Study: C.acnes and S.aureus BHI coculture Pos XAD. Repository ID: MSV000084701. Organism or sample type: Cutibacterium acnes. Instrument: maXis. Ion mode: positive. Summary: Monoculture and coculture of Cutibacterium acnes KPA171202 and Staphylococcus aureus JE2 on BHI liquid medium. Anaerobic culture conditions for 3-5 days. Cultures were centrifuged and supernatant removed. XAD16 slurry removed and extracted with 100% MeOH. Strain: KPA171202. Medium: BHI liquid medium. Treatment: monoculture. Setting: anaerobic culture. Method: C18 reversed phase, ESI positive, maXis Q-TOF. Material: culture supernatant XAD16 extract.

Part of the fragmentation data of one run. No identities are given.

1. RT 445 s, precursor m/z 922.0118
922.0081/10000; 244.1280/1182; 245.1294/806; 274.0891/792; 197.0480/714; 544.2669/640; 215.1364/575; 229.1509/575; 472.2336/524; 264.1416/491; 197.1345/459; 422.1640/454; 284.0427/450; 789.9628/435; 245.1072/426; 387.1571/417; 789.2107/412; 227.0983/408; 171.0728/385; 312.1538/385; 579.2795/385; 608.2985/385; 625.2629/380; 355.0626/371; 546.3444/366; 230.1039/361; 166.1220/352; 283.1427/352; 823.1823/343; 182.0911/338; 222.1188/338; 453.2339/338; 246.1159/334; 404.1776/334; 587.1710/329; 169.1362/324

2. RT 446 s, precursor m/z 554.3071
245.1129/10000; 342.1824/2520; 360.1916/1868; 455.2667/1182; 182.1168/1166; 295.1680/1145; 281.1882/1081; 148.0642/1043; 263.1401/1022; 314.1793/1022; 229.1558/1011; 120.0771/942; 355.1579/899; 343.1864/878; 154.1196/813; 246.1199/781; 181.0971/754; 427.2686/754; 326.2150/722; 183.1510/717; 244.1319/712; 253.1973/706; 473.2926/690; 155.1279/626; 157.0761/626; 494.2787/626; 170.0674/621; 433.2271/605; 282.1918/578; 473.3200/578; 230.1107/556; 136.0773/546; 552.3070/519; 187.1216/508; 358.2062/498; 294.0770/465

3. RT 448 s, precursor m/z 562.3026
229.1547/10000; 227.1041/2473; 344.1791/2186; 217.1382/1764; 295.1646/1483; 326.1681/1354; 358.2183/1348; 455.2637/1343; 486.2727/1178; 245.1253/1172; 305.1526/1155; 229.1171/991; 456.2542/891; 472.2913/867; 333.1447/833; 261.1616/821; 200.1063/809; 245.1001/715; 206.0779/645; 284.1234/621; 246.1353/604; 230.1605/592; 464.2863/586; 314.1630/580; 177.1136/569; 306.1523/563; 170.0641/557; 299.2632/557; 133.0665/545; 199.1102/545; 215.1410/545; 192.1642/528; 243.1430/522; 342.1829/522; 539.2856/522; 121.0850/516

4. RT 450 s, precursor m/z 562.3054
229.1548/10000; 227.1025/3372; 136.0731/2404; 229.1188/2079; 245.1313/2034; 261.1587/1960; 120.0807/1893; 358.2055/1842; 295.1649/1812; 199.1097/1804; 170.1166/1753; 486.2750/1716; 392.2147/1678; 342.1854/1627; 344.1869/1487; 455.2643/1487; 228.1057/1472; 217.1331/1450; 359.2050/1427; 247.1283/1317; 230.1562/1301; 326.1704/1294; 230.1151/1124; 472.2937/1110; 118.0903/1043; 464.2775/1028; 345.1865/984; 170.0616/939; 239.1356/910; 455.2280/910; 209.0973/851; 554.2627/843; 239.0820/821; 281.2910/806; 162.0835/784; 244.1343/776

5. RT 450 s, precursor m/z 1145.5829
1145.5922/10000; 544.2663/1412; 245.1147/1310; 647.3091/722; 229.1635/690; 395.2632/659; 360.1884/651; 183.1461/643; 302.0747/643; 344.1917/635; 544.2269/603; 441.2475/595; 545.2780/595; 522.2783/579; 226.1245/571; 768.2868/571; 293.0577/563; 368.0194/563; 312.1539/555; 685.3284/547; 752.3473/540; 948.9951/540; 274.0927/532; 387.1346/532

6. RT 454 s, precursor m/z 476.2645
119.0877/10000; 135.0821/5332; 107.0880/1451; 147.0673/692; 120.0849/576; 136.0878/445; 217.1338/441; 308.1111/396; 415.2050/355; 171.0770/344; 111.0427/322; 287.1821/310; 113.0700/299; 229.1012/295; 362.1207/292; 265.1999/288; 338.2585/280; 112.0226/277; 133.0624/277; 141.0934/277; 251.1116/277; 434.0797/273; 203.0478/266; 249.9845/266; 291.1749/266; 294.0522/266; 214.1209/262; 257.1551/258; 277.0914/258; 132.0871/254; 238.0613/254; 261.1272/254; 340.2395/254; 99.0421/251; 190.1255/251; 191.1026/251

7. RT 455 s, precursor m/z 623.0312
623.0332/10000; 540.0060/9325; 477.9880/3093; 558.0154/2819; 393.9703/2030; 455.9889/2025; 475.9917/1491; 413.9767/1488; 415.9715/1309; 541.0087/1176; 331.9539/1028; 353.9532/791; 351.9608/734; 457.9821/616; 559.0200/503; 289.9431/461; 269.9367/420; 478.9861/398; 291.9387/389; 395.9670/360; 414.9629/356; 352.9448/351

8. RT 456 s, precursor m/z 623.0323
540.0065/10000; 623.0317/9726; 477.9885/3841; 558.0168/2871; 455.9879/2292; 475.9932/1867; 393.9688/1793; 413.9749/1333; 415.9727/1270; 541.0112/1120; 331.9536/1052; 351.9609/1048; 457.9854/583; 289.9441/533; 290.9262/521; 373.9627/484; 353.9569/475; 559.0224/435; 287.9472/415; 478.9803/413; 269.9350/395; 352.9451/370; 291.9372/361; 349.9652/361; 311.9438/342; 333.9475/339

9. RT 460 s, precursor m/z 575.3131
215.1390/10000; 270.1437/1726; 216.1397/1289; 537.3041/1068; 211.1452/904; 226.1604/891; 155.0830/718; 252.1423/692; 277.1458/653; 409.2462/653; 538.3216/636; 523.2905/619; 316.1853/601; 187.1045/554; 189.0881/549; 301.1565/536; 167.0805/493; 223.1582/480; 199.1064/467; 368.1570/450; 195.1116/437; 360.1958/432; 235.1360/428; 255.1463/428; 263.1451/428; 271.1518/415; 213.0862/411; 202.1191/406; 230.1142/402; 308.2091/389; 185.0588/372; 235.1748/372; 408.2561/363; 312.1913/359; 229.1521/355; 256.0819/355

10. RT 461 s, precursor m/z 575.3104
215.1392/10000; 216.1410/2363; 270.1438/1472; 409.2444/1439; 263.1366/1147; 537.3050/1144; 226.1540/987; 230.1092/834; 251.1502/812; 308.1947/674; 316.1813/670; 183.1488/630; 245.1123/616; 298.1427/574; 244.1266/559; 365.2197/545; 343.1248/531; 391.2213/492; 360.1914/488; 331.1577/481; 126.0576/478; 195.1165/460; 254.1187/449; 157.0626/435; 171.1204/431; 280.2005/431; 170.0641/428; 184.1519/414; 211.1028/414; 422.2440/392; 241.1628/388; 312.1924/388; 523.2841/378; 166.0912/374; 199.0918/374; 271.1510/370

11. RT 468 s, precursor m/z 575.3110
215.1393/10000; 270.1441/1876; 308.1958/1444; 226.1550/1436; 216.1411/1279; 391.2348/1224; 537.3035/897; 253.1190/741; 316.1877/666; 183.1479/625; 254.1524/617; 211.1456/614; 409.2490/578; 271.1502/573; 167.1227/497; 230.1129/458; 298.1414/451; 185.0562/440; 223.1538/426; 171.1122/412; 195.1169/412; 280.2008/412; 217.1402/404; 229.1554/399; 408.2533/367; 245.1092/365; 538.2984/365; 251.1522/354; 263.1350/354; 126.0563/347; 294.1798/317; 426.2729/310; 212.1025/292; 185.0959/276; 227.1578/272; 309.1972/270

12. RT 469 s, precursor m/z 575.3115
215.1393/10000; 270.1470/1421; 216.1451/883; 409.2428/790; 391.2331/747; 183.1490/728; 308.1967/715; 211.1475/695; 537.3016/633; 253.1205/542; 251.1454/525; 493.2766/499; 226.1543/472; 254.1491/464; 309.2038/448; 298.1387/428; 523.2963/412; 167.1194/397; 316.1808/397; 440.2499/383; 229.1544/372; 230.1138/370; 410.2433/369; 209.1247/366; 212.1460/335; 157.0598/334; 326.2056/332; 272.1471/324; 360.1885/300; 126.0588/283; 519.2935/283; 181.0990/280; 280.2035/280; 263.1360/270; 541.2884/264; 194.1189/261

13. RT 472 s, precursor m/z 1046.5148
1046.5199/10000; 544.2657/1405; 245.1098/941; 530.2286/553; 545.2738/524; 247.1201/472; 798.3174/417; 593.2716/400; 1043.3660/387; 793.8827/370; 584.3240/366; 553.2611/362; 393.2219/349; 583.3185/345; 226.1152/336; 409.2436/336; 741.3245/323; 153.1024/311; 164.9356/307; 319.1736/298; 618.2565/298; 286.1710/294; 505.2915/294; 588.4034/294; 127.0869/289; 229.1248/285; 428.2103/285; 541.2858/285

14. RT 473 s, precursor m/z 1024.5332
539.2852/10000; 245.1122/8594; 652.3729/8213; 392.2151/6831; 295.1639/6709; 583.3209/6519; 373.1701/4451; 393.2235/4165; 540.2892/3645; 511.2922/3342; 355.1674/2605; 653.3693/2598; 455.2620/2478; 356.1431/2115; 314.1904/1951; 584.3203/1694; 522.2811/1667; 780.4354/1615; 209.0932/1536; 512.2921/1470; 296.1630/1444; 148.0635/1384; 544.2617/1384; 781.4431/1378; 486.2701/1324; 555.3237/1088; 827.4305/1035; 315.1930/1022; 782.4508/963; 585.3483/942; 654.3636/817; 246.1173/804; 504.2708/751; 810.4141/745; 828.3956/718; 374.1746/699

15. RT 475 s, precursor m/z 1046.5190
1046.5204/10000; 544.2739/988; 798.3262/642; 545.2711/582; 245.1219/477; 326.1725/466; 849.4153/447; 653.3856/435; 412.1913/387; 1030.5710/372; 827.4370/364; 343.1773/349; 688.2657/349; 314.1777/312; 254.1442/308; 296.1706/304; 481.1174/304; 173.0857/297; 603.2242/297; 325.1847/293; 638.3630/289; 895.8797/274; 582.2215/270; 842.2871/270; 979.8328/270; 335.2539/263; 828.4312/259; 342.1809/255; 428.1830/255; 267.1570/252; 865.4771/252

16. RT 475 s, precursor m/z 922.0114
922.0128/10000; 544.2630/1168; 229.1501/964; 245.1384/812; 200.1435/667; 497.1842/596; 678.2290/596; 148.0058/533; 676.1042/520; 789.9947/520; 920.4956/520; 244.1339/495; 245.0966/489; 401.1606/489; 504.2750/476; 618.2138/476; 169.1325/463; 341.1547/463; 609.3260/463; 173.0926/457; 919.9142/457; 398.1188/450; 425.2260/450; 750.3232/450; 294.1670/444; 840.2803/438; 288.1155/432; 695.2858/432; 126.0112/425; 178.0459/425

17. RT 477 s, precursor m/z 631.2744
229.0960/10000; 258.1082/2954; 230.1025/2032; 241.0794/1688; 184.0772/1581; 229.1562/1486; 188.0699/1328; 147.0793/953; 255.1525/953; 328.1712/943; 485.1982/872; 183.0940/760; 375.1884/745; 263.1373/740; 283.1537/695; 629.3138/659; 159.0973/638; 275.1095/608; 558.2560/603; 240.1080/558; 129.0679/552; 257.0934/527; 136.0704/476; 464.2881/476; 211.1475/461; 302.1632/461; 276.1200/451; 293.1379/446; 169.1698/436; 223.1518/431; 156.0842/406; 244.1227/400; 127.0889/395; 185.0824/385; 231.1060/385; 215.0676/380

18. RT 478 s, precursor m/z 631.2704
229.0967/10000; 184.0756/3088; 258.1104/2622; 230.0999/1918; 147.0780/1068; 188.0709/1055; 229.1577/944; 130.0538/931; 183.0896/846; 276.1194/825; 356.1616/816; 241.0794/799; 130.0715/778; 259.1026/701; 212.1035/521; 270.1262/517; 230.0710/474; 185.0824/466; 211.1436/461; 283.1406/461; 243.1347/436; 328.1582/414; 373.2755/410; 223.0724/406; 215.0894/397; 405.1918/397; 302.1644/380; 260.2043/372; 464.2813/372; 284.1375/367; 242.1163/363; 154.0894/355; 382.1393/346; 176.1333/329; 134.0438/325; 512.2815/325

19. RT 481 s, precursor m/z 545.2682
545.2701/10000; 116.0730/3106; 244.0872/2401; 233.1333/2385; 343.1602/2118; 215.1400/1836; 454.2028/1710; 211.1107/1553; 305.1399/1428; 169.0368/1333; 216.1036/1333; 120.0873/1318; 143.0567/1318; 279.1209/1286; 392.1926/1224; 498.3021/1224; 226.1039/1208; 543.2402/1177; 347.1001/1161; 158.0562/1146; 228.1451/1146; 117.0747/1130; 125.0777/1114; 334.1173/1114; 419.1509/1114; 287.0078/1098; 301.1172/1083; 326.1389/1083; 213.1087/1067; 275.1321/1067; 341.1167/1067

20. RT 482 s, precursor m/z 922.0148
922.0206/10000; 229.1540/2228; 544.2671/1859; 263.1407/743; 211.1542/612; 464.2513/607; 522.2748/595; 340.1648/573; 109.0294/533; 344.1901/510; 511.1783/493; 231.1035/488; 920.3586/459; 681.9643/453; 131.0506/442; 673.2500/436; 245.1249/431; 215.1369/420; 373.0081/420; 136.0767/408; 335.1136/403; 335.1754/403; 727.3734/403; 918.2911/397; 341.1712/391; 225.1055/380; 636.2109/380

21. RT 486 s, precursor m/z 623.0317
623.0325/10000; 540.0061/9350; 477.9885/4255; 558.0173/3719; 475.9921/2636; 393.9697/2274; 455.9883/1719; 415.9726/1599; 331.9526/1509; 413.9761/1369; 541.0079/1251; 351.9574/1002; 457.9830/788; 289.9423/780; 353.9543/718; 559.0259/498; 290.9264/452; 292.9232/452; 373.9649/440; 291.9386/438; 309.9547/434; 478.9850/427; 287.9487/403; 395.9645/398; 352.9419/373; 391.9738/369; 247.9328/367; 602.0188/366; 311.9478/363

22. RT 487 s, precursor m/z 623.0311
623.0305/10000; 540.0057/9732; 477.9897/3899; 558.0161/3223; 475.9955/2401; 455.9859/2011; 393.9683/1961; 415.9726/1345; 351.9587/1226; 541.0089/1179; 413.9769/1122; 331.9534/1067; 289.9411/688; 457.9792/579; 395.9626/547; 287.9467/526; 353.9544/526; 329.9592/472; 290.9267/442; 373.9657/434; 416.9586/407; 311.9456/389; 542.0072/386; 269.9341/381; 478.9843/366; 349.9630/364; 391.9771/352; 559.0168/346; 309.9519/340

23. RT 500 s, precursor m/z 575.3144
215.1408/10000; 211.1479/2277; 270.1432/2120; 254.1521/1857; 537.3058/1479; 169.1338/1125; 251.1403/1011; 263.1371/1011; 360.2013/1011; 253.1179/887; 358.1817/854; 215.1072/847; 316.1891/822; 212.1451/805; 223.1658/789; 283.1347/789; 264.1429/731; 430.1281/731; 310.1312/723; 171.1104/715; 527.2764/715; 126.0602/698; 255.1556/698; 537.2405/698; 230.1132/657; 239.0979/657; 157.0599/624; 230.1487/616; 119.0852/608; 155.0899/608; 183.1487/600; 308.2079/592; 170.0734/583; 211.1070/583; 440.2274/583; 351.2033/575

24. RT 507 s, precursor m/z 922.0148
922.0163/10000; 544.2719/2161; 545.2733/952; 245.1128/840; 486.2782/826; 187.1100/686; 473.1691/686; 523.2888/649; 789.9880/641; 197.0256/627; 696.2414/627; 551.2202/620; 552.7733/590; 230.0884/553; 216.1352/546; 522.2783/546; 287.1301/524; 305.2398/516; 629.3006/494

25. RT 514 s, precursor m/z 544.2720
544.2712/10000; 542.2485/1709; 136.0776/1177; 257.1613/823; 294.9422/761; 267.1688/692; 454.1946/685; 187.1080/630; 187.0682/616; 116.0725/602; 372.2007/588; 159.0966/574; 119.0587/567; 181.0442/554; 337.2245/547; 381.1385/533; 500.2614/533; 133.0782/526; 284.2702/519; 370.3152/484; 219.0946/478; 143.1173/471; 183.1488/464

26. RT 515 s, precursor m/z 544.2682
544.2654/10000; 542.2443/1388; 245.1160/988; 281.0887/647; 123.0862/610; 235.1909/610; 256.1288/610; 132.0828/589; 181.0769/589; 129.0496/581; 132.9907/581; 119.0889/574; 274.1066/574; 343.1580/574; 221.0142/567; 225.0866/552; 112.0794/530; 159.0920/530; 180.0783/516; 351.1404/516; 250.1924/501; 204.1413/494; 215.1381/487

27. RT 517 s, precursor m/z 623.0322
540.0065/10000; 623.0309/9407; 477.9892/4199; 558.0176/2931; 475.9923/2269; 393.9699/2146; 455.9867/2040; 415.9714/1460; 413.9764/1422; 331.9541/1288; 541.0081/1122; 351.9630/680; 457.9831/667; 289.9430/661; 329.9566/639; 353.9574/598; 287.9482/538; 291.9408/458; 395.9659/444; 478.9910/422; 559.0159/408; 204.9728/377; 391.9738/365; 269.9354/347; 373.9650/332; 248.9799/331; 416.9632/321

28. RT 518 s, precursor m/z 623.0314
540.0060/10000; 623.0316/9275; 477.9874/3562; 558.0154/3348; 393.9706/2506; 475.9923/2328; 455.9881/1985; 415.9720/1942; 331.9517/1302; 413.9772/1279; 351.9593/1104; 541.0061/1053; 289.9430/826; 269.9387/678; 353.9549/604; 457.9848/572; 391.9767/566; 291.9364/562; 395.9679/460; 478.9853/451; 245.9376/449; 274.9320/430; 329.9598/429; 373.9636/420; 290.9266/409; 559.0192/402; 333.9496/380; 311.9468/370; 411.9791/361; 267.9401/357; 416.9585/354; 352.9526/340; 287.9497/328; 602.0193/321

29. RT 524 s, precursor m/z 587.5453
587.5482/10000; 215.1359/1134; 132.9889/952; 367.1494/825; 208.1140/817; 155.0879/714; 315.1851/714; 251.0748/706; 239.1027/674; 403.1599/650; 173.0720/619; 183.1474/579; 189.1013/579; 158.0834/571; 243.0445/547; 334.1162/547; 479.2384/539; 500.2117/539; 179.0278/531; 226.1325/531

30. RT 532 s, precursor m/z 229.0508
183.0926/10000; 184.0952/3545; 124.0863/995; 211.0989/944; 172.0885/876; 148.0885/684; 185.0724/550; 199.1086/527; 149.0795/513; 129.0677/505; 139.1179/498; 155.0573/498; 186.0872/498

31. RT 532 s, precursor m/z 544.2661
544.2667/10000; 542.2411/883; 305.2462/676; 202.0538/657; 368.7795/601; 233.0263/544; 169.1362/519; 244.1233/469; 311.3001/457; 400.1616/457; 257.1434/450; 499.2500/450; 383.1490/438; 193.0087/432; 316.2015/419

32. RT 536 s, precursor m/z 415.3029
415.3025/10000; 119.0858/1375; 373.1788/806; 255.0672/544; 97.0671/500; 142.0765/481; 387.2364/481; 155.0839/463; 213.1230/456; 129.0407/450

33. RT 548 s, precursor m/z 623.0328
623.0321/10000; 540.0058/9419; 477.9886/3886; 558.0161/2651; 393.9710/1927; 455.9850/1747; 475.9924/1674; 413.9772/1251; 415.9697/1218; 541.0107/1166; 331.9518/1127; 351.9601/942; 457.9823/749; 289.9430/559; 478.9877/464; 373.9607/453; 287.9432/445; 353.9532/429; 333.9481/403; 269.9354/399; 395.9715/396; 329.9559/394; 411.9869/348; 559.0190/345; 416.9558/341

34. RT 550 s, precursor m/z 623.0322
540.0056/10000; 623.0326/9119; 477.9891/3670; 558.0173/2803; 393.9699/2023; 475.9927/1812; 455.9881/1625; 415.9716/1120; 413.9732/986; 331.9530/954; 541.0105/861; 289.9418/664; 351.9599/595; 457.9841/579; 329.9590/432; 395.9660/405; 287.9491/391; 373.9645/383; 333.9497/379

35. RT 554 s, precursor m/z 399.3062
399.3068/10000; 336.2247/1368; 397.2923/521; 352.1539/495; 173.0054/424; 337.2230/390; 291.1760/356; 243.1370/289; 397.2066/285; 107.0511/281; 260.0535/274; 178.0952/266; 219.1138/266; 293.1805/266; 133.0273/259

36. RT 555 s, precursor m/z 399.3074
399.3063/10000; 336.2268/1104; 291.1737/710; 199.0928/355; 165.0185/294; 397.2144/271; 188.0729/261; 235.0916/257; 230.0479/254; 206.1343/247; 227.0717/244; 249.2284/240; 260.1846/237; 235.1325/230

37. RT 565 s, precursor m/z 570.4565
133.0866/10000; 371.2271/5967; 177.1133/5337; 327.2056/2168; 221.1369/1743; 195.1240/1164; 283.2784/985; 134.0918/899; 178.1184/850; 282.2784/788; 364.1766/708; 570.4531/684; 312.3104/659; 311.3101/616; 197.1267/597; 101.0739/591; 311.2877/591; 372.2276/573; 283.1780/566; 284.2899/554; 568.5609/536; 266.1705/493; 252.1427/474; 386.1357/462; 135.0912/450; 280.1292/450; 366.9736/450; 194.0531/413; 269.1102/413

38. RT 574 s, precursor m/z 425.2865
425.2853/10000; 315.1209/756; 423.2354/682; 239.1498/642; 112.0761/562; 171.0103/562; 215.1509/508; 366.2051/508; 197.1965/482; 240.1729/482; 367.1957/482; 140.0623/475; 321.0938/475; 130.0663/468; 211.0958/468; 133.0903/461; 195.0814/448; 241.1327/448

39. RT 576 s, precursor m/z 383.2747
383.2754/10000; 381.2874/4250; 291.1711/3118; 336.2281/2905; 337.2295/1489; 178.0848/1194; 157.1347/996; 236.1272/820; 263.0999/737; 381.1358/592; 206.1180/576; 381.2142/576; 292.1791/534; 124.0496/508; 273.1583/493; 180.1010/446; 191.1252/436; 109.0949/425; 112.0443/420; 234.1131/399; 293.1785/379; 126.0928/374; 237.1177/374; 139.0757/368; 187.0905/368; 215.1370/368; 239.1378/358; 323.2145/358; 118.0915/348

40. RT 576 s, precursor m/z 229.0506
183.0922/10000; 184.0936/3474; 148.0871/2207; 181.0964/1274; 142.0680/1020; 185.0746/925; 162.1035/823; 212.0888/779; 116.0601/735; 185.1063/692; 141.1105/583; 190.0917/583; 128.0637/546; 169.0716/532; 188.1272/532; 118.0288/524; 146.0858/510; 96.0847/503; 161.1153/488
